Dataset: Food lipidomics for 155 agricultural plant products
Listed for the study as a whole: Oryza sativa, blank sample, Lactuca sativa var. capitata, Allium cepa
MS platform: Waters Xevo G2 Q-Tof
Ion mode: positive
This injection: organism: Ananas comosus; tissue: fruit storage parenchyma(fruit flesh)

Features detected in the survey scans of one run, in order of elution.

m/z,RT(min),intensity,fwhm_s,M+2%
118.085,0.71,4.1e2,2,-
272.259,0.72,5.4e2,4,-
147.045,0.72,2.7e2,5,-
170.130,0.73,7.2e2,4,-
197.000,0.73,5.7e2,5,-
231.255,0.73,4.4e2,2,-
301.210,0.73,3.3e2,2,-
288.285,0.74,9.6e2,2,-
199.172,0.74,5.7e2,2,-
185.101,0.74,5.9e2,1,-
139.123,0.74,2.8e2,1,-
227.070,0.75,2.8e2,2,-
233.159,0.76,3.8e2,2,-
149.022,0.76,2.7e2,4,-
270.206,0.76,3.9e2,2,-
146.981,0.77,2.9e2,2,-
169.125,0.77,2.9e2,2,-
391.280,0.77,2.8e2,2,-
288.256,0.77,3.0e2,3,-
170.127,0.77,8.1e2,3,-
301.219,0.77,2.9e2,2,-
188.959,0.78,9.0e2,12,-
229.976,0.78,2.8e2,3,-
155.974,0.79,6.2e2,4,-
147.935,0.79,6.2e2,2,-
244.262,0.79,3.6e2,2,-
149.026,0.79,3.5e2,4,-
343.297,0.80,6.0e2,5,-
113.069,0.81,3.7e2,1,-
270.201,0.81,3.7e2,2,-
227.063,0.81,3.6e2,4,-
171.134,0.81,2.7e2,2,-
118.086,0.82,2.8e2,3,-
225.186,0.82,2.7e2,2,-
190.958,0.82,1.0e3,8,-
244.266,0.83,2.9e2,2,-
129.105,0.83,3.6e2,3,-
170.131,0.83,6.6e2,1,-
230.248,0.84,5.2e2,3,-
182.988,0.84,5.6e2,2,-
